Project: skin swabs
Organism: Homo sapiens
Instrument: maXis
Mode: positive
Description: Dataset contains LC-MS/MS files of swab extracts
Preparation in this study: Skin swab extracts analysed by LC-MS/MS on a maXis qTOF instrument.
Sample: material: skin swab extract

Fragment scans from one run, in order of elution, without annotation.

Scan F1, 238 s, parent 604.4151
(87.044,27), (103.043,38), (103.074,66), (133.084,37),
(147.100,79), (176.076,34), (177.100,18), (179.102,37),
(189.048,21), (189.106,30), (192.983,19), (193.048,21),
(205.142,53), (211.050,22), (228.119,58), (263.166,32),
(273.083,17), (311.203,23), (321.047,17), (351.305,23),
(371.179,17), (404.831,26), (417.237,21), (422.993,25),
(427.282,38), (454.232,32), (454.301,21), (467.323,22),
(509.845,17), (511.356,20), (557.347,17), (578.811,20),
(587.396,100), (597.806,19), (602.421,17), (602.762,53)

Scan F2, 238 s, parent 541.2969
(89.060,13), (133.086,18), (147.101,12), (193.050,100),
(201.076,12), (219.059,16), (219.154,9), (237.076,68),
(238.086,15), (247.050,11), (262.178,10), (265.157,11),
(281.099,13), (284.020,9), (300.196,9), (303.185,16),
(303.230,10), (323.967,12), (325.115,10), (353.204,10),
(387.192,13), (398.288,9), (405.772,9), (421.161,20),
(424.472,15), (433.953,11), (462.343,10), (464.006,11),
(475.992,10), (478.971,9), (487.217,13), (499.486,11),
(507.496,19), (510.005,12), (532.808,13), (535.274,14)

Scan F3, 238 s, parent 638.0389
(87.040,11), (89.061,14), (102.061,11), (117.092,8),
(124.081,11), (133.084,100), (154.098,11), (175.094,31),
(177.110,60), (199.123,8), (201.112,7), (206.139,15),
(210.112,10), (221.132,14), (223.161,8), (228.119,21),
(265.165,13), (269.158,7), (273.167,10), (279.175,8),
(302.209,8), (303.121,7), (321.130,9), (328.200,7),
(371.233,13), (393.221,8), (397.240,10), (430.240,9),
(441.284,8), (507.477,10), (575.344,9), (592.798,11),
(597.360,8), (604.339,8), (606.710,8), (613.337,7)

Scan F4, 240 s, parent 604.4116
(90.059,41), (103.035,89), (118.094,48), (175.086,100),
(182.058,82), (191.127,47), (193.055,81), (217.088,62),
(219.160,76), (228.157,61), (232.120,85), (233.069,59),
(248.112,44), (263.176,98), (273.281,45), (277.095,55),
(277.190,60), (279.177,63), (307.218,57), (321.224,39),
(337.244,56), (351.139,56), (367.173,52), (395.260,48),
(396.127,50), (399.276,65), (456.788,42), (477.292,62),
(486.754,85), (539.811,77), (540.362,44), (546.964,49),
(588.414,45), (601.311,44), (602.066,56), (602.405,84)

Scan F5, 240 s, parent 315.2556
(149.105,5), (155.147,3), (156.066,2), (163.121,6),
(207.071,4), (211.144,7), (212.199,100), (213.201,14),
(253.194,4), (261.146,3), (269.187,7), (271.206,6),
(275.116,4), (278.053,4), (291.976,2), (297.196,5)

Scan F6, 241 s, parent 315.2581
(121.102,18), (133.087,23), (133.099,17), (137.095,8),
(147.100,12), (155.085,23), (156.056,18), (196.860,14),
(199.147,12), (205.006,12), (209.117,15), (210.133,18),
(211.146,15), (212.198,100), (213.212,27), (215.012,15),
(240.049,12), (271.200,9), (290.922,16), (298.285,26),
(315.262,24)

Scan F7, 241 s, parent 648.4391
(103.041,21), (147.101,100), (161.121,33), (163.133,16),
(191.128,31), (205.142,26), (216.117,25), (221.139,20),
(239.148,28), (262.126,31), (279.173,20), (291.152,18),
(294.202,19), (302.096,18), (327.084,21), (351.142,29),
(365.190,23), (403.234,46), (455.092,22), (460.287,22),
(485.016,20), (492.912,20), (497.165,23), (503.307,21),
(548.231,16), (553.309,19), (558.031,30), (562.228,24),
(587.193,21), (614.235,19), (620.871,25), (623.963,25),
(631.434,37), (631.493,25), (632.402,29), (646.434,53)

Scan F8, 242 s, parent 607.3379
(89.058,68), (131.068,20), (133.085,54), (149.020,22),
(149.095,21), (193.027,25), (193.054,100), (214.008,26),
(217.105,29), (228.121,22), (237.071,67), (245.198,19),
(254.146,20), (259.082,15), (277.141,19), (279.166,16),
(294.983,23), (298.172,20), (326.175,17), (335.178,19),
(339.192,15), (345.218,18), (369.087,22), (369.159,21),
(371.220,18), (387.233,15), (403.087,17), (460.223,28),
(554.803,36), (577.009,27), (591.344,23), (596.012,15),
(598.831,55), (601.324,20), (604.451,18), (604.842,26)

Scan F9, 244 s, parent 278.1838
(91.053,10), (105.070,26), (117.069,28), (155.085,9),
(178.075,5), (179.085,10), (191.085,30), (192.088,7),
(193.102,4), (203.085,11), (204.093,8), (205.100,20),
(207.117,4), (217.102,5), (218.107,23), (233.132,100),
(234.135,19)

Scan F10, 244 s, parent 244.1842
(97.065,3), (101.097,3), (109.093,4), (110.095,3),
(121.101,3), (123.042,3), (150.134,3), (163.148,5),
(170.092,2), (173.127,4), (180.176,11), (181.173,4),
(190.160,3), (208.167,9), (226.179,100), (227.182,21),
(229.174,3)

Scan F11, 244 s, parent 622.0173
(133.082,5), (154.059,8), (177.108,5), (191.961,6),
(193.051,18), (237.073,7), (246.916,5), (248.920,5),
(253.943,6), (258.941,7), (262.128,7), (266.096,6),
(269.936,7), (275.951,5), (286.082,7), (287.173,6),
(309.199,7), (331.951,5), (335.287,5), (352.000,8),
(365.146,6), (365.974,6), (369.157,9), (392.146,5),
(411.971,6), (454.975,5), (455.992,6), (457.025,7),
(470.985,6), (471.227,5), (475.991,7), (583.025,7),
(607.191,5), (610.807,9), (618.412,6), (622.026,100)

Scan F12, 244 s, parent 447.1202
(80.052,13), (88.045,12), (89.059,35), (89.083,9),
(131.070,9), (133.089,41), (159.100,11), (175.093,10),
(177.111,40), (179.128,12), (187.106,9), (188.096,10),
(193.049,100), (203.133,10), (219.069,8), (221.141,7),
(237.075,58), (238.081,10), (249.100,12), (261.109,14),
(263.142,18), (289.181,6), (292.888,9), (311.087,6),
(359.160,8), (360.264,7), (378.070,10), (385.085,31),
(389.213,8), (396.996,10), (403.104,8), (429.119,63),
(429.240,8), (430.113,9), (430.150,11), (431.103,10)
